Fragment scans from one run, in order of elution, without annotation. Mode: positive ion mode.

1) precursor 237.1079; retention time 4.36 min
mz:60.0099 ab:258
mz:74.9730 ab:190
mz:94.9871 ab:272
mz:96.0083 ab:238
mz:101.9562 ab:272
mz:108.0559 ab:326
mz:111.0124 ab:251
mz:113.0425 ab:320
mz:120.9555 ab:231
mz:122.0041 ab:211
mz:123.0110 ab:265
mz:123.9930 ab:279
mz:124.0173 ab:272
mz:126.1029 ab:333
mz:126.9986 ab:197
mz:135.1115 ab:170
mz:137.0223 ab:224
mz:138.0273 ab:605
mz:140.0867 ab:211
mz:150.0196 ab:245
mz:150.0374 ab:313
mz:153.0129 ab:320
mz:154.0166 ab:299
mz:164.0340 ab:265
mz:165.0257 ab:326
mz:165.9731 ab:313
mz:166.0196 ab:489
mz:167.0132 ab:258
mz:176.0291 ab:245
mz:192.9951 ab:313
mz:208.0037 ab:809
mz:208.9944 ab:163
mz:211.0106 ab:170
mz:225.1586 ab:217
mz:235.0143 ab:999
mz:235.1161 ab:326

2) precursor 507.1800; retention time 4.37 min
mz:115.9689 ab:74
mz:131.0863 ab:101
mz:136.9224 ab:137
mz:137.0270 ab:70
mz:142.0891 ab:89
mz:154.9294 ab:78
mz:157.1048 ab:89
mz:188.2358 ab:78
mz:202.1004 ab:70
mz:211.1494 ab:82
mz:213.9700 ab:145
mz:214.1651 ab:93
mz:227.9327 ab:97
mz:256.7321 ab:107
mz:259.1007 ab:80
mz:309.1447 ab:70
mz:312.0984 ab:82
mz:327.1606 ab:91
mz:342.8716 ab:84
mz:345.1706 ab:105
mz:363.1786 ab:105
mz:376.8087 ab:74
mz:391.7950 ab:88
mz:407.1120 ab:118
mz:408.1317 ab:127
mz:425.1260 ab:101
mz:426.1336 ab:80
mz:443.1198 ab:171
mz:443.1454 ab:107
mz:443.1919 ab:74
mz:443.3134 ab:101
mz:444.1475 ab:112
mz:495.3959 ab:84
mz:498.4174 ab:105
mz:498.9152 ab:78
mz:505.3334 ab:999

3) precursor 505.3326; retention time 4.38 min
mz:135.1137 ab:48
mz:136.9221 ab:94
mz:154.9306 ab:133
mz:155.0656 ab:57
mz:172.9436 ab:95
mz:203.0578 ab:50
mz:209.1324 ab:56
mz:213.1698 ab:48
mz:249.0627 ab:54
mz:250.7429 ab:49
mz:253.0679 ab:58
mz:270.2027 ab:54
mz:288.0643 ab:58
mz:289.8405 ab:62
mz:301.0788 ab:54
mz:305.1157 ab:62
mz:312.2388 ab:48
mz:327.1670 ab:81
mz:327.1922 ab:51
mz:350.8893 ab:48
mz:363.1623 ab:56
mz:382.0812 ab:55
mz:384.0095 ab:50
mz:389.2458 ab:52
mz:407.1173 ab:51
mz:425.1302 ab:61
mz:429.2945 ab:55
mz:433.0223 ab:56
mz:435.4196 ab:49
mz:436.8412 ab:82
mz:443.1357 ab:77
mz:467.8103 ab:62
mz:489.8733 ab:48
mz:502.5178 ab:62
mz:503.5356 ab:65
mz:505.3351 ab:999

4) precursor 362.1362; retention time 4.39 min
mz:126.0603 ab:168
mz:126.9895 ab:191
mz:154.9838 ab:182
mz:156.0809 ab:136
mz:161.1519 ab:182
mz:167.0724 ab:218
mz:173.0706 ab:182
mz:183.0721 ab:209
mz:184.0756 ab:999
mz:186.0546 ab:254
mz:202.9245 ab:32
mz:213.9610 ab:272
mz:218.0916 ab:127
mz:230.9715 ab:204
mz:244.0187 ab:250
mz:246.9500 ab:254
mz:254.8696 ab:141
mz:260.1106 ab:236
mz:320.9363 ab:127
mz:347.1598 ab:95

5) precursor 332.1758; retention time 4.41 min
mz:76.1059 ab:237
mz:86.8825 ab:233
mz:91.0709 ab:173
mz:115.0381 ab:219
mz:140.1053 ab:265
mz:141.0256 ab:242
mz:144.1007 ab:164
mz:147.1366 ab:178
mz:152.0784 ab:205
mz:153.0766 ab:196
mz:153.1333 ab:59
mz:165.0867 ab:78
mz:165.9728 ab:114
mz:166.0772 ab:999
mz:168.0821 ab:228
mz:171.1720 ab:73
mz:179.0760 ab:182
mz:181.1002 ab:812
mz:184.9728 ab:187
mz:189.0145 ab:178
mz:191.0889 ab:141
mz:193.1004 ab:192
mz:194.1135 ab:210
mz:202.8959 ab:178
mz:214.9226 ab:210
mz:230.1643 ab:128
mz:231.0953 ab:100
mz:239.0783 ab:228
mz:250.0403 ab:132
mz:253.7679 ab:283
mz:272.2380 ab:192
mz:300.8713 ab:192
mz:313.1958 ab:110
mz:320.8041 ab:146
mz:332.1791 ab:123

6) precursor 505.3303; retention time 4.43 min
mz:125.0521 ab:93
mz:171.1069 ab:51
mz:197.1172 ab:87
mz:222.0331 ab:104
mz:264.9736 ab:51
mz:273.0859 ab:129
mz:280.0435 ab:121
mz:280.0734 ab:138
mz:291.1768 ab:87
mz:292.9047 ab:104
mz:295.1987 ab:68
mz:312.9633 ab:135
mz:320.7863 ab:31
mz:322.1602 ab:96
mz:329.1606 ab:93
mz:355.0434 ab:93
mz:380.8601 ab:76
mz:396.8572 ab:121
mz:411.8089 ab:107
mz:416.9504 ab:42
mz:438.8981 ab:113
mz:458.8087 ab:68
mz:459.2650 ab:113
mz:466.1538 ab:93
mz:473.4445 ab:110
mz:497.5236 ab:25
mz:502.6020 ab:76
mz:503.7986 ab:39
mz:505.3298 ab:999

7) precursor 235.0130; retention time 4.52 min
mz:44.9815 ab:140
mz:56.9176 ab:105
mz:87.9918 ab:113
mz:91.0557 ab:144
mz:96.0016 ab:218
mz:106.9928 ab:167
mz:110.0074 ab:163
mz:111.0157 ab:210
mz:121.0231 ab:171
mz:123.0152 ab:152
mz:126.9983 ab:132
mz:128.0006 ab:167
mz:136.0406 ab:159
mz:138.0246 ab:610
mz:143.0680 ab:148
mz:148.9869 ab:198
mz:149.0144 ab:241
mz:150.0209 ab:152
mz:150.0821 ab:183
mz:153.0200 ab:124
mz:164.0309 ab:330
mz:165.0330 ab:136
mz:166.0208 ab:618
mz:168.0072 ab:140
mz:168.1646 ab:101
mz:175.0846 ab:159
mz:176.0364 ab:159
mz:180.9185 ab:187
mz:191.9565 ab:124
mz:192.9967 ab:342
mz:202.9668 ab:183
mz:208.0035 ab:183
mz:208.9509 ab:140
mz:219.1037 ab:97
mz:233.0723 ab:163
mz:235.0107 ab:999

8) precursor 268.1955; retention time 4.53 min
mz:101.9459 ab:130
mz:120.0921 ab:103
mz:122.0148 ab:124
mz:136.0731 ab:127
mz:141.0735 ab:140
mz:142.0817 ab:116
mz:146.0954 ab:108
mz:152.0601 ab:267
mz:153.0668 ab:283
mz:154.0731 ab:127
mz:162.8744 ab:122
mz:165.0674 ab:127
mz:166.0766 ab:135
mz:167.0852 ab:999
mz:168.0930 ab:106
mz:178.0758 ab:100
mz:179.0848 ab:227
mz:180.0917 ab:219
mz:181.0990 ab:95
mz:181.1301 ab:100
mz:182.1095 ab:82
mz:192.1000 ab:100
mz:193.0999 ab:375
mz:194.0969 ab:95
mz:194.1190 ab:98
mz:207.1136 ab:248
mz:208.1255 ab:85
mz:209.1332 ab:682
mz:210.1306 ab:92
mz:212.9430 ab:143
mz:215.1766 ab:124
mz:222.1429 ab:95
mz:225.0536 ab:103
mz:237.0576 ab:90
mz:251.1814 ab:166
mz:268.1973 ab:98

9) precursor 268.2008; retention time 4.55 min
mz:65.9876 ab:122
mz:114.0540 ab:112
mz:133.0991 ab:138
mz:135.9431 ab:98
mz:139.0119 ab:117
mz:141.0616 ab:149
mz:150.9906 ab:170
mz:152.0588 ab:197
mz:153.0641 ab:117
mz:165.0677 ab:292
mz:165.0867 ab:96
mz:166.0446 ab:106
mz:166.0769 ab:218
mz:167.0843 ab:999
mz:168.0923 ab:101
mz:169.0874 ab:96
mz:170.0541 ab:112
mz:174.9924 ab:109
mz:178.0819 ab:128
mz:179.0856 ab:287
mz:181.0981 ab:321
mz:183.1177 ab:122
mz:184.1210 ab:106
mz:193.0974 ab:144
mz:197.0166 ab:101
mz:208.0111 ab:120
mz:208.1259 ab:106
mz:208.1604 ab:112
mz:209.1289 ab:420
mz:210.1356 ab:167
mz:212.0349 ab:117
mz:213.0912 ab:135
mz:227.0916 ab:173
mz:238.1560 ab:98
mz:240.1258 ab:125
mz:251.1797 ab:191

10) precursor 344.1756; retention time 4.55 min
mz:75.0142 ab:119
mz:102.0487 ab:116
mz:103.0532 ab:395
mz:112.1152 ab:114
mz:117.9490 ab:82
mz:122.0918 ab:73
mz:125.0499 ab:121
mz:127.8858 ab:85
mz:130.1239 ab:104
mz:137.0126 ab:313
mz:139.0126 ab:213
mz:158.9334 ab:82
mz:165.0681 ab:456
mz:166.0753 ab:97
mz:171.9620 ab:112
mz:178.0719 ab:192
mz:179.0861 ab:774
mz:179.1239 ab:129
mz:180.0913 ab:771
mz:181.0951 ab:90
mz:185.0188 ab:133
mz:200.0369 ab:80
mz:202.1057 ab:78
mz:207.0866 ab:129
mz:207.2625 ab:150
mz:209.1206 ab:87
mz:213.1667 ab:99
mz:215.0306 ab:126
mz:215.0612 ab:999
mz:216.0626 ab:184
mz:217.0606 ab:158
mz:217.1078 ab:90
mz:218.0645 ab:114
mz:229.1177 ab:119
mz:325.2291 ab:82
mz:336.8314 ab:99

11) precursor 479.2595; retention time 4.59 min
mz:75.8926 ab:97
mz:107.0547 ab:76
mz:123.0792 ab:61
mz:123.1190 ab:80
mz:131.1113 ab:61
mz:136.1290 ab:74
mz:137.9534 ab:59
mz:138.0072 ab:74
mz:143.1301 ab:65
mz:159.9389 ab:55
mz:165.0844 ab:85
mz:172.0327 ab:61
mz:189.0065 ab:65
mz:191.0644 ab:74
mz:213.1321 ab:70
mz:238.1716 ab:80
mz:250.1758 ab:999
mz:251.0929 ab:74
mz:251.1249 ab:199
mz:251.1811 ab:317
mz:252.1253 ab:70
mz:252.1838 ab:87
mz:253.1345 ab:61
mz:253.8602 ab:55
mz:256.9966 ab:49
mz:264.1193 ab:63
mz:265.0971 ab:95
mz:287.8415 ab:55
mz:312.1123 ab:82
mz:369.8746 ab:68
mz:372.9831 ab:78
mz:381.1520 ab:59
mz:416.3213 ab:47
mz:450.1492 ab:61
mz:459.9100 ab:87
mz:477.2392 ab:65

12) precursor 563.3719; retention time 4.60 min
mz:140.1384 ab:44
mz:213.1030 ab:55
mz:223.0874 ab:51
mz:234.8809 ab:34
mz:250.0562 ab:42
mz:250.1891 ab:37
mz:271.2441 ab:37
mz:284.8371 ab:37
mz:286.0073 ab:77
mz:296.1946 ab:44
mz:309.0744 ab:51
mz:318.8182 ab:43
mz:326.1237 ab:46
mz:339.1076 ab:40
mz:349.9615 ab:57
mz:354.9237 ab:39
mz:359.7245 ab:70
mz:371.2384 ab:40
mz:376.2676 ab:44
mz:378.1734 ab:63
mz:391.9561 ab:62
mz:418.3175 ab:43
mz:421.4130 ab:38
mz:437.4445 ab:39
mz:470.1248 ab:34
mz:480.4040 ab:44
mz:488.2710 ab:37
mz:500.4674 ab:58
mz:503.7544 ab:31
mz:507.5767 ab:52
mz:528.2762 ab:42
mz:529.4984 ab:54
mz:551.8743 ab:45
mz:554.9271 ab:39
mz:560.1909 ab:31
mz:563.3737 ab:999

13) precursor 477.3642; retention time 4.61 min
mz:99.0489 ab:45
mz:133.8281 ab:82
mz:149.0794 ab:70
mz:163.9967 ab:42
mz:169.1885 ab:57
mz:172.9763 ab:48
mz:189.8803 ab:73
mz:196.0318 ab:63
mz:211.1520 ab:41
mz:212.8270 ab:48
mz:222.8526 ab:63
mz:228.9191 ab:46
mz:237.9596 ab:50
mz:249.0626 ab:38
mz:249.2449 ab:40
mz:250.0373 ab:38
mz:250.1773 ab:999
mz:251.1253 ab:340
mz:251.1805 ab:140
mz:252.1448 ab:61
mz:252.1877 ab:73
mz:253.0330 ab:45
mz:253.1154 ab:62
mz:266.1544 ab:55
mz:268.1910 ab:49
mz:269.1306 ab:54
mz:276.8719 ab:54
mz:292.2037 ab:44
mz:322.8003 ab:44
mz:322.8932 ab:38
mz:339.0380 ab:45
mz:407.1855 ab:42
mz:415.1929 ab:40
mz:441.0319 ab:49
mz:475.2874 ab:77
mz:475.3394 ab:42

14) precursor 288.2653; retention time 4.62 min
mz:73.9645 ab:71
mz:79.1111 ab:65
mz:79.9293 ab:87
mz:119.0844 ab:55
mz:130.0769 ab:49
mz:131.0833 ab:55
mz:138.8429 ab:52
mz:142.0745 ab:60
mz:143.0923 ab:59
mz:144.1006 ab:65
mz:152.9583 ab:52
mz:154.0409 ab:59
mz:157.1043 ab:58
mz:159.1157 ab:55
mz:165.0439 ab:55
mz:171.0576 ab:54
mz:172.1218 ab:64
mz:177.0441 ab:50
mz:182.0633 ab:48
mz:191.0805 ab:50
mz:193.0631 ab:106
mz:195.0685 ab:52
mz:196.0601 ab:48
mz:198.0872 ab:102
mz:203.0858 ab:55
mz:210.0858 ab:63
mz:211.0953 ab:65
mz:218.0860 ab:999
mz:219.1006 ab:58
mz:220.0946 ab:51
mz:225.1579 ab:55
mz:227.0962 ab:61
mz:228.0853 ab:54
mz:243.2105 ab:74
mz:252.1311 ab:52
mz:272.2378 ab:51

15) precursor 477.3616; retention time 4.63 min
mz:63.0730 ab:106
mz:80.9128 ab:106
mz:123.1165 ab:96
mz:148.0650 ab:108
mz:151.0987 ab:143
mz:178.9427 ab:146
mz:201.0007 ab:83
mz:217.0754 ab:108
mz:227.0644 ab:91
mz:233.1116 ab:106
mz:239.8821 ab:116
mz:247.1248 ab:111
mz:249.1408 ab:123
mz:250.1753 ab:999
mz:251.1271 ab:201
mz:251.1814 ab:216
mz:252.1342 ab:111
mz:253.1909 ab:83
mz:268.1822 ab:83
mz:271.1125 ab:103
mz:287.0242 ab:154
mz:300.1706 ab:106
mz:301.0575 ab:128
mz:308.1683 ab:101
mz:320.8965 ab:86
mz:321.0392 ab:121
mz:326.2131 ab:113
mz:337.1088 ab:123
mz:339.4040 ab:96
mz:360.8195 ab:123
mz:373.3692 ab:101
mz:376.1627 ab:106
mz:380.8210 ab:93
mz:382.1700 ab:106
mz:442.8471 ab:96
mz:475.2766 ab:98

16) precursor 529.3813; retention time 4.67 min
mz:101.9480 ab:287
mz:107.0876 ab:349
mz:123.1145 ab:999
mz:141.1510 ab:426
mz:156.1356 ab:256
mz:173.1308 ab:465
mz:174.1300 ab:364
mz:185.1246 ab:294
mz:188.1564 ab:349
mz:199.1542 ab:310
mz:200.1526 ab:302
mz:205.0850 ab:279
mz:208.0974 ab:310
mz:212.1655 ab:349
mz:251.1275 ab:256
mz:272.9283 ab:302
mz:284.1489 ab:263
mz:286.2496 ab:256
mz:287.2237 ab:263
mz:287.2507 ab:403
mz:290.8885 ab:418
mz:322.8611 ab:426
mz:342.2641 ab:875
mz:343.2436 ab:380
mz:344.2657 ab:287
mz:357.2825 ab:271
mz:377.8484 ab:380
mz:385.8760 ab:287
mz:411.9386 ab:318
mz:418.3582 ab:372
mz:430.8589 ab:310
mz:432.3847 ab:333
mz:434.2865 ab:263
mz:450.0223 ab:279
mz:474.1122 ab:349
mz:482.3890 ab:496

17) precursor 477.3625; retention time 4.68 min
mz:88.9222 ab:150
mz:98.0589 ab:194
mz:99.0687 ab:290
mz:110.0616 ab:290
mz:124.0881 ab:185
mz:124.8609 ab:189
mz:132.0839 ab:172
mz:143.0872 ab:216
mz:159.1168 ab:255
mz:173.1282 ab:467
mz:174.1263 ab:220
mz:185.1370 ab:409
mz:187.1503 ab:185
mz:194.0361 ab:180
mz:198.0854 ab:150
mz:202.1031 ab:176
mz:207.1625 ab:198
mz:214.2144 ab:207
mz:223.0993 ab:189
mz:250.1779 ab:999
mz:251.1789 ab:559
mz:275.1227 ab:251
mz:282.9222 ab:216
mz:286.2537 ab:194
mz:306.9123 ab:172
mz:326.1597 ab:176
mz:342.1566 ab:194
mz:367.8790 ab:154
mz:371.1771 ab:207
mz:371.2067 ab:185
mz:372.2323 ab:158
mz:398.2466 ab:207
mz:417.3167 ab:150
mz:429.2986 ab:207
mz:475.2707 ab:158
mz:475.3004 ab:365

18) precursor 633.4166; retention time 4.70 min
mz:136.0802 ab:103
mz:183.1179 ab:101
mz:185.1327 ab:128
mz:209.1353 ab:126
mz:214.2086 ab:111
mz:225.1613 ab:108
mz:226.9539 ab:148
mz:253.1953 ab:128
mz:284.2361 ab:108
mz:325.1756 ab:108
mz:331.1826 ab:113
mz:333.1487 ab:111
mz:333.3922 ab:126
mz:337.1360 ab:108
mz:344.1485 ab:199
mz:345.1342 ab:103
mz:346.1599 ab:403
mz:346.2962 ab:121
mz:347.1628 ab:292
mz:348.1722 ab:999
mz:349.1779 ab:342
mz:350.1690 ab:327
mz:351.1718 ab:113
mz:352.7112 ab:123
mz:364.1735 ab:181
mz:366.1812 ab:727
mz:367.1927 ab:161
mz:368.1846 ab:689
mz:369.1849 ab:274
mz:402.2166 ab:108
mz:432.7863 ab:103
mz:440.8314 ab:103
mz:456.9226 ab:113
mz:484.2946 ab:116
mz:577.3167 ab:126
mz:633.4164 ab:473

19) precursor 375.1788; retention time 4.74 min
mz:110.0353 ab:103
mz:137.0461 ab:999
mz:138.0483 ab:79
mz:141.0707 ab:55
mz:150.1012 ab:32
mz:170.0716 ab:30
mz:187.0975 ab:45
mz:188.1050 ab:33
mz:197.0586 ab:146
mz:205.1076 ab:56
mz:213.0766 ab:30
mz:307.1176 ab:157
mz:308.1210 ab:32
mz:375.1787 ab:86

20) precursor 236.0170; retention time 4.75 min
mz:63.8866 ab:413
mz:96.0067 ab:466
mz:104.9562 ab:293
mz:122.0083 ab:390
mz:123.1145 ab:210
mz:126.9984 ab:390
mz:136.9243 ab:323
mz:138.0241 ab:999
mz:139.0284 ab:158
mz:140.0182 ab:308
mz:149.0188 ab:345
mz:150.0249 ab:488
mz:151.9240 ab:255
mz:153.0915 ab:278
mz:157.0347 ab:345
mz:164.0311 ab:300
mz:165.0397 ab:435
mz:165.9216 ab:218
mz:166.0205 ab:714
mz:167.0130 ab:270
mz:169.8960 ab:315
mz:170.0491 ab:210
mz:176.0320 ab:240
mz:177.0444 ab:473
mz:183.0533 ab:315
mz:191.0447 ab:345
mz:191.1826 ab:435
mz:192.9908 ab:548
mz:202.0380 ab:278
mz:206.9505 ab:233
mz:208.0055 ab:759
mz:209.0115 ab:240
mz:223.1201 ab:263
mz:228.8769 ab:300
mz:234.2255 ab:293
mz:236.0147 ab:503

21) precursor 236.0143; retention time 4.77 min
mz:91.0500 ab:311
mz:95.0005 ab:320
mz:101.0176 ab:386
mz:106.0520 ab:415
mz:109.1031 ab:368
mz:111.0148 ab:999
mz:119.0670 ab:264
mz:120.9969 ab:452
mz:121.1042 ab:415
mz:122.0061 ab:368
mz:122.0764 ab:433
mz:123.0106 ab:302
mz:123.1166 ab:462
mz:123.9948 ab:320
mz:127.0006 ab:490
mz:138.0201 ab:565
mz:139.0260 ab:377
mz:142.1221 ab:311
mz:147.0280 ab:405
mz:149.0159 ab:565
mz:150.0241 ab:377
mz:158.9560 ab:443
mz:163.1413 ab:339
mz:164.0269 ab:716
mz:166.0251 ab:811
mz:170.0282 ab:405
mz:176.0261 ab:358
mz:180.9989 ab:433
mz:192.9933 ab:433
mz:193.9971 ab:585
mz:194.9797 ab:283
mz:202.0378 ab:396
mz:202.8988 ab:292
mz:209.0090 ab:933
mz:234.2711 ab:311
mz:236.0153 ab:452

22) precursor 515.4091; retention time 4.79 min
mz:115.0227 ab:999
mz:124.9988 ab:233
mz:143.0919 ab:388
mz:183.1071 ab:250
mz:222.1075 ab:431
mz:246.1406 ab:336
mz:261.9242 ab:233
mz:277.0839 ab:327
mz:280.1204 ab:301
mz:311.1143 ab:379
mz:322.9934 ab:310
mz:331.1500 ab:362
mz:356.8124 ab:327
mz:376.8624 ab:379
mz:390.1770 ab:284
mz:395.1703 ab:215
mz:414.2080 ab:327
mz:417.7966 ab:336
mz:424.9219 ab:233

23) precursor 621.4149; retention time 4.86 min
mz:199.9978 ab:27
mz:241.8534 ab:41
mz:252.0306 ab:26
mz:273.1588 ab:29
mz:299.1825 ab:24
mz:305.1019 ab:26
mz:316.1303 ab:23
mz:333.0908 ab:27
mz:350.8635 ab:33
mz:361.0737 ab:27
mz:364.2159 ab:45
mz:364.9836 ab:36
mz:371.2340 ab:33
mz:379.2156 ab:31
mz:389.3168 ab:30
mz:417.4471 ab:27
mz:426.0102 ab:23
mz:439.8918 ab:26
mz:441.7347 ab:33
mz:455.7153 ab:26
mz:465.2998 ab:28
mz:487.9460 ab:26
mz:493.9614 ab:23
mz:499.3730 ab:28
mz:529.2927 ab:29
mz:533.6243 ab:26
mz:537.4058 ab:27
mz:553.5265 ab:36
mz:564.3748 ab:29
mz:572.4589 ab:23
mz:575.9597 ab:37
mz:596.6146 ab:51
mz:612.9186 ab:23
mz:614.8418 ab:30
mz:618.2717 ab:31
mz:621.4180 ab:999

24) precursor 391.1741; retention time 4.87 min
mz:75.9481 ab:71
mz:79.9704 ab:57
mz:99.0430 ab:54
mz:104.0224 ab:90
mz:118.9195 ab:57
mz:123.0815 ab:51
mz:129.9902 ab:46
mz:141.0690 ab:215
mz:143.0754 ab:50
mz:145.0510 ab:54
mz:149.0236 ab:49
mz:150.8710 ab:57
mz:155.0632 ab:53
mz:157.0049 ab:50
mz:179.9616 ab:55
mz:187.0769 ab:59
mz:195.0717 ab:80
mz:197.0593 ab:999
mz:198.0630 ab:144
mz:199.0616 ab:49
mz:218.9332 ab:73
mz:236.8619 ab:64
mz:246.9127 ab:54
mz:266.1644 ab:50
mz:269.0067 ab:53
mz:270.9854 ab:82
mz:289.8848 ab:62
mz:303.1512 ab:46
mz:304.1848 ab:58
mz:305.1045 ab:71
mz:306.1110 ab:49
mz:323.1118 ab:54
mz:364.1209 ab:73
mz:364.8581 ab:48
mz:373.1713 ab:94
mz:391.1765 ab:48

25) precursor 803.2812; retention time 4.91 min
mz:173.1337 ab:39
mz:183.8434 ab:37
mz:189.9492 ab:46
mz:269.0103 ab:51
mz:276.8557 ab:43
mz:281.2879 ab:55
mz:303.1158 ab:44
mz:305.1404 ab:48
mz:321.6610 ab:50
mz:365.0469 ab:167
mz:366.0517 ab:59
mz:367.0383 ab:102
mz:368.0370 ab:39
mz:369.2934 ab:47
mz:371.1865 ab:293
mz:375.6816 ab:41
mz:387.7517 ab:35
mz:396.9415 ab:49
mz:400.8730 ab:36
mz:425.3986 ab:36
mz:431.4340 ab:39
mz:432.4557 ab:45
mz:433.1078 ab:999
mz:433.1845 ab:59
mz:434.1089 ab:312
mz:435.1077 ab:629
mz:435.8190 ab:37
mz:436.1122 ab:135
mz:436.2169 ab:50
mz:437.7575 ab:37
mz:451.1189 ab:148
mz:452.1259 ab:49
mz:453.0428 ab:37
mz:453.1115 ab:101
mz:454.1169 ab:60
mz:803.2864 ab:176

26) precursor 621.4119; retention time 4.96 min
mz:101.0617 ab:343
mz:224.0965 ab:281
mz:298.8830 ab:177
mz:310.9039 ab:140
mz:315.0907 ab:161
mz:317.0121 ab:297
mz:319.1526 ab:177
mz:339.1445 ab:234
mz:343.9041 ab:140
mz:355.3591 ab:245
mz:370.2307 ab:213
mz:384.0330 ab:260
mz:395.2180 ab:255
mz:395.7919 ab:250
mz:398.7872 ab:156
mz:399.0774 ab:156
mz:401.0002 ab:172
mz:406.2023 ab:166
mz:422.1122 ab:270
mz:423.8766 ab:198
mz:454.0894 ab:177
mz:455.5496 ab:182
mz:459.2999 ab:182
mz:503.1786 ab:187
mz:505.9953 ab:229
mz:519.0897 ab:177
mz:579.2746 ab:182
mz:585.8561 ab:213
mz:591.2933 ab:146
mz:604.4919 ab:166
mz:607.4512 ab:182
mz:613.1255 ab:172
mz:619.3604 ab:219
mz:619.4046 ab:515
mz:619.4119 ab:193
mz:621.4124 ab:999

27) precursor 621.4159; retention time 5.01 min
mz:146.9965 ab:198
mz:160.0418 ab:166
mz:218.9210 ab:203
mz:239.1521 ab:48
mz:240.9469 ab:219
mz:242.9561 ab:219
mz:247.1280 ab:128
mz:253.8883 ab:166
mz:261.1384 ab:219
mz:332.2189 ab:198
mz:337.0760 ab:192
mz:348.2356 ab:166
mz:350.2255 ab:198
mz:358.1441 ab:171
mz:370.1151 ab:246
mz:371.0002 ab:240
mz:389.1236 ab:203
mz:400.8639 ab:112
mz:405.8366 ab:118
mz:414.1304 ab:128
mz:421.2286 ab:171
mz:429.1743 ab:214
mz:464.2690 ab:96
mz:475.2868 ab:53
mz:481.0230 ab:224
mz:490.7849 ab:187
mz:493.9515 ab:203
mz:537.4139 ab:102
mz:539.3813 ab:198
mz:541.1717 ab:171
mz:567.1270 ab:214
mz:614.6925 ab:134
mz:619.4062 ab:999
mz:621.4148 ab:406

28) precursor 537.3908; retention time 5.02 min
mz:116.1144 ab:382
mz:132.9958 ab:261
mz:136.0824 ab:305
mz:164.0705 ab:216
mz:177.1236 ab:242
mz:194.9129 ab:229
mz:224.9819 ab:312
mz:235.1309 ab:267
mz:247.9360 ab:229
mz:260.9391 ab:242
mz:262.9202 ab:337
mz:266.0049 ab:223
mz:275.0201 ab:235
mz:303.0670 ab:223
mz:313.2099 ab:255
mz:315.1149 ab:267
mz:335.1895 ab:274
mz:339.8884 ab:299
mz:346.1588 ab:293
mz:386.4428 ab:248
mz:392.0621 ab:261
mz:400.9357 ab:375
mz:403.3026 ab:248
mz:430.8377 ab:286
mz:434.8793 ab:337
mz:454.9288 ab:255
mz:462.8379 ab:255
mz:475.7861 ab:267
mz:481.1848 ab:274
mz:486.8115 ab:235
mz:505.0100 ab:299
mz:505.8960 ab:286
mz:520.3912 ab:235
mz:535.3121 ab:229
mz:537.3893 ab:999
mz:537.3969 ab:350

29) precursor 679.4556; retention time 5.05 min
mz:117.0880 ab:60
mz:257.0633 ab:46
mz:263.1397 ab:57
mz:266.0763 ab:62
mz:278.2145 ab:64
mz:286.9199 ab:77
mz:289.2137 ab:57
mz:294.1187 ab:64
mz:299.0270 ab:86
mz:310.1843 ab:53
mz:346.1292 ab:48
mz:385.2269 ab:50
mz:391.6878 ab:55
mz:403.2186 ab:46
mz:404.1544 ab:94
mz:413.7701 ab:74
mz:422.2097 ab:50
mz:426.8479 ab:72
mz:431.3295 ab:57
mz:437.1943 ab:55
mz:437.2401 ab:58
mz:437.8567 ab:89
mz:438.2020 ab:64
mz:453.1942 ab:57
mz:489.1814 ab:55
mz:501.1350 ab:72
mz:550.2057 ab:62
mz:570.7733 ab:57
mz:580.7213 ab:46
mz:583.0162 ab:48
mz:596.3024 ab:51
mz:599.3586 ab:62
mz:603.3903 ab:50
mz:630.8301 ab:91
mz:648.5242 ab:76
mz:679.4525 ab:999

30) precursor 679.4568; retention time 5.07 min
mz:192.9534 ab:37
mz:199.0389 ab:40
mz:199.1850 ab:44
mz:226.9406 ab:31
mz:239.1554 ab:34
mz:257.0507 ab:28
mz:261.9724 ab:36
mz:308.0848 ab:29
mz:312.9459 ab:30
mz:316.8983 ab:30
mz:317.0578 ab:25
mz:328.3884 ab:32
mz:339.1880 ab:23
mz:367.1156 ab:26
mz:390.2476 ab:23
mz:394.8022 ab:39
mz:411.1267 ab:24
mz:411.4497 ab:26
mz:423.6507 ab:27
mz:426.2767 ab:33
mz:429.1705 ab:29
mz:429.2942 ab:33
mz:444.7219 ab:34
mz:460.6696 ab:29
mz:482.7799 ab:32
mz:498.0700 ab:23
mz:510.9451 ab:25
mz:552.8002 ab:33
mz:558.4254 ab:40
mz:603.3564 ab:34
mz:604.4423 ab:24
mz:617.8008 ab:40
mz:629.4066 ab:24
mz:644.7590 ab:26
mz:677.3857 ab:30
mz:679.4611 ab:999

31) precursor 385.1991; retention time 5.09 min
mz:117.1376 ab:156
mz:125.8949 ab:174
mz:129.9855 ab:160
mz:133.0647 ab:220
mz:145.0197 ab:206
mz:155.8820 ab:183
mz:174.0905 ab:220
mz:179.0574 ab:238
mz:190.0558 ab:170
mz:207.0249 ab:188
mz:207.0794 ab:229
mz:212.8763 ab:174
mz:223.0999 ab:362
mz:224.0813 ab:225
mz:224.1030 ab:664
mz:225.1057 ab:220
mz:233.0784 ab:192
mz:243.9719 ab:211
mz:257.1049 ab:160
mz:273.9485 ab:215
mz:274.1099 ab:170
mz:281.1438 ab:179
mz:282.1894 ab:202
mz:283.1866 ab:188
mz:286.8391 ab:165
mz:302.1155 ab:330
mz:306.3544 ab:211
mz:313.2030 ab:183
mz:317.1374 ab:999
mz:318.1423 ab:179
mz:319.1504 ab:160
mz:324.1396 ab:188
mz:331.2114 ab:197
mz:341.1373 ab:165
mz:368.3217 ab:192
mz:380.3400 ab:206

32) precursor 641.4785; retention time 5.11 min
mz:177.1690 ab:119
mz:216.9792 ab:122
mz:223.1233 ab:131
mz:257.2200 ab:131
mz:287.1059 ab:137
mz:290.2882 ab:147
mz:315.1579 ab:128
mz:317.9910 ab:125
mz:331.3821 ab:134
mz:336.8429 ab:116
mz:349.1692 ab:116
mz:350.1872 ab:333
mz:351.1831 ab:192
mz:352.2087 ab:379
mz:353.2029 ab:134
mz:353.2233 ab:119
mz:354.1919 ab:162
mz:369.1955 ab:122
mz:370.2180 ab:999
mz:371.2248 ab:244
mz:372.2157 ab:125
mz:373.2113 ab:147
mz:384.1111 ab:162
mz:389.4229 ab:147
mz:436.8415 ab:137
mz:439.1950 ab:122
mz:451.4933 ab:144
mz:457.1441 ab:119
mz:463.4598 ab:150
mz:474.9451 ab:122
mz:476.8599 ab:122
mz:484.0365 ab:128
mz:517.9431 ab:128
mz:527.2205 ab:119
mz:607.9126 ab:128
mz:641.4797 ab:370

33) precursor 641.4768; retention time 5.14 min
mz:187.1477 ab:209
mz:241.2026 ab:217
mz:246.8751 ab:154
mz:249.1130 ab:158
mz:250.1697 ab:150
mz:257.2233 ab:332
mz:271.1787 ab:178
mz:291.3573 ab:209
mz:297.0792 ab:217
mz:299.2237 ab:201
mz:303.1130 ab:154
mz:308.2913 ab:186
mz:318.1293 ab:150
mz:333.1707 ab:174
mz:350.1868 ab:513
mz:351.1860 ab:348
mz:352.2019 ab:667
mz:353.1928 ab:162
mz:353.2132 ab:162
mz:355.4191 ab:174
mz:367.1450 ab:174
mz:368.2056 ab:636
mz:370.0775 ab:194
mz:370.2170 ab:498
mz:371.2153 ab:158
mz:372.2123 ab:324
mz:380.2068 ab:190
mz:385.1747 ab:154
mz:385.4384 ab:178
mz:437.1883 ab:474
mz:439.7039 ab:182
mz:463.8025 ab:174
mz:537.3964 ab:162
mz:551.2061 ab:158
mz:638.4576 ab:174
mz:641.4774 ab:999

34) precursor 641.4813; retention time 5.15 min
mz:219.0071 ab:386
mz:225.1497 ab:623
mz:254.9208 ab:406
mz:283.8977 ab:366
mz:297.8931 ab:425
mz:309.1449 ab:425
mz:336.1750 ab:475
mz:339.7866 ab:396
mz:343.9561 ab:336
mz:346.1597 ab:425
mz:349.1881 ab:406
mz:349.8877 ab:346
mz:350.1882 ab:742
mz:352.1921 ab:722
mz:352.2006 ab:485
mz:354.1996 ab:752
mz:364.0984 ab:386
mz:367.1736 ab:416
mz:368.1941 ab:534
mz:369.2074 ab:742
mz:370.2061 ab:999
mz:370.2817 ab:376
mz:371.2160 ab:336
mz:372.2291 ab:435
mz:380.1972 ab:336
mz:383.2771 ab:406
mz:404.1314 ab:346
mz:417.1425 ab:406
mz:437.1996 ab:455
mz:438.2026 ab:435
mz:438.8659 ab:445
mz:439.1120 ab:326
mz:461.3330 ab:376
mz:518.9859 ab:336
mz:537.3878 ab:801
mz:622.4960 ab:396

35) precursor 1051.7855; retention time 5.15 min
mz:128.9575 ab:113
mz:164.9210 ab:129
mz:221.9210 ab:137
mz:339.2511 ab:140
mz:368.8766 ab:144
mz:393.2898 ab:113
mz:407.1942 ab:180
mz:442.3880 ab:156
mz:468.8705 ab:140
mz:489.7859 ab:133
mz:495.1082 ab:125
mz:537.3981 ab:999
mz:538.3958 ab:745
mz:539.4041 ab:183
mz:541.8217 ab:160
mz:552.6002 ab:191
mz:569.0880 ab:121
mz:576.8155 ab:125
mz:643.4116 ab:121
mz:646.7076 ab:113
mz:673.8226 ab:113
mz:689.2235 ab:117
mz:701.7634 ab:113
mz:703.2774 ab:160
mz:704.3335 ab:164
mz:714.1822 ab:117
mz:743.7966 ab:148
mz:771.3624 ab:121
mz:774.0070 ab:140
mz:780.7107 ab:180
mz:789.9530 ab:172
mz:790.8931 ab:191
mz:805.9147 ab:180
mz:873.1918 ab:125
mz:941.7848 ab:168
mz:944.0034 ab:129

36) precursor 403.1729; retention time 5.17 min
mz:46.0248 ab:86
mz:53.9862 ab:128
mz:107.1310 ab:108
mz:109.0534 ab:98
mz:118.0616 ab:82
mz:137.0443 ab:200
mz:141.0779 ab:97
mz:153.9919 ab:104
mz:169.0618 ab:226
mz:171.0604 ab:78
mz:177.1267 ab:100
mz:187.0607 ab:82
mz:187.0988 ab:86
mz:202.1064 ab:86
mz:212.0614 ab:95
mz:220.0751 ab:206
mz:223.0763 ab:91
mz:224.0717 ab:202
mz:225.0635 ab:80
mz:242.8327 ab:93
mz:244.0749 ab:86
mz:262.1003 ab:241
mz:262.1621 ab:80
mz:263.0962 ab:137
mz:273.0734 ab:95
mz:283.1637 ab:86
mz:289.9798 ab:80
mz:290.0909 ab:999
mz:291.0942 ab:301
mz:291.1503 ab:78
mz:317.1042 ab:946
mz:318.1166 ab:84
mz:376.1870 ab:80
mz:385.1613 ab:91
mz:386.1893 ab:78
mz:403.1672 ab:82

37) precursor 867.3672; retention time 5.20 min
mz:253.0834 ab:33
mz:322.1816 ab:34
mz:404.8589 ab:34
mz:408.2586 ab:31
mz:430.7881 ab:40
mz:431.1978 ab:35
mz:436.4622 ab:42
mz:437.1868 ab:61
mz:453.1666 ab:999
mz:454.1682 ab:316
mz:454.2265 ab:33
mz:455.1663 ab:163
mz:456.1695 ab:47

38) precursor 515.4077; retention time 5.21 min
mz:52.0643 ab:354
mz:115.0253 ab:400
mz:119.0857 ab:472
mz:120.0899 ab:518
mz:124.9943 ab:518
mz:133.0348 ab:336
mz:143.0177 ab:999
mz:143.9956 ab:463
mz:149.0938 ab:363
mz:170.9689 ab:336
mz:185.0107 ab:327
mz:187.1828 ab:372
mz:199.0416 ab:490
mz:202.0661 ab:400
mz:218.9977 ab:318
mz:226.0220 ab:418
mz:236.1330 ab:345
mz:245.0922 ab:354
mz:248.0175 ab:409
mz:264.0607 ab:354
mz:266.0146 ab:381
mz:283.2200 ab:400
mz:305.0632 ab:381
mz:309.9005 ab:327
mz:324.2499 ab:318
mz:340.1453 ab:354
mz:369.1241 ab:336
mz:372.2435 ab:363
mz:382.0844 ab:509
mz:394.6635 ab:327
mz:401.2083 ab:445
mz:431.2509 ab:381
mz:437.2038 ab:518
mz:437.9396 ab:381
mz:438.2034 ab:509
mz:482.9109 ab:400

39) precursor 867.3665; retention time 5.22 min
mz:236.0504 ab:43
mz:246.0779 ab:31
mz:325.0819 ab:39
mz:325.2282 ab:36
mz:356.8947 ab:33
mz:373.1580 ab:30
mz:390.1058 ab:39
mz:407.3015 ab:37
mz:418.8261 ab:46
mz:437.3858 ab:33
mz:453.0329 ab:31
mz:453.1646 ab:999
mz:454.1658 ab:421
mz:455.1114 ab:30
mz:455.1622 ab:199
mz:456.1676 ab:38
mz:456.1990 ab:38
mz:457.1815 ab:31
mz:458.9409 ab:30
mz:501.0147 ab:55
mz:537.3724 ab:37
mz:618.4488 ab:31
mz:677.0641 ab:39
mz:728.0339 ab:36
mz:734.0073 ab:32
mz:788.1674 ab:31

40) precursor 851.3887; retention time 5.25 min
mz:107.9689 ab:113
mz:213.0507 ab:86
mz:281.1106 ab:113
mz:335.1753 ab:130
mz:337.1130 ab:113
mz:341.2111 ab:98
mz:436.4419 ab:219
mz:437.1909 ab:999
mz:438.1804 ab:116
mz:438.2146 ab:119
mz:439.3616 ab:116
mz:440.2215 ab:110
mz:440.9944 ab:89
mz:448.7692 ab:101
mz:455.9318 ab:104
mz:462.8213 ab:104
mz:462.9840 ab:86
mz:467.5692 ab:127
mz:496.8806 ab:101
mz:514.9936 ab:130
mz:523.9575 ab:89
mz:526.6993 ab:104
mz:537.3731 ab:95
mz:537.4035 ab:104
mz:538.7443 ab:110
mz:570.7883 ab:89
mz:587.2586 ab:113
mz:674.6796 ab:116
mz:680.7523 ab:104
mz:706.6110 ab:104
mz:750.0511 ab:125
mz:788.1125 ab:119
mz:807.9623 ab:122
mz:808.0022 ab:184
mz:808.9789 ab:127
mz:828.9485 ab:127

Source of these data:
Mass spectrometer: maXis
Preparation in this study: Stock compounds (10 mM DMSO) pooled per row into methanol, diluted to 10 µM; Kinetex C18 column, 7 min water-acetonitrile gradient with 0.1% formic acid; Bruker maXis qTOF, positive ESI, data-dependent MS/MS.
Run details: extract: methanol; dose: 10 µM; run type: standard
Project: NIH Pharmacologically Active Library
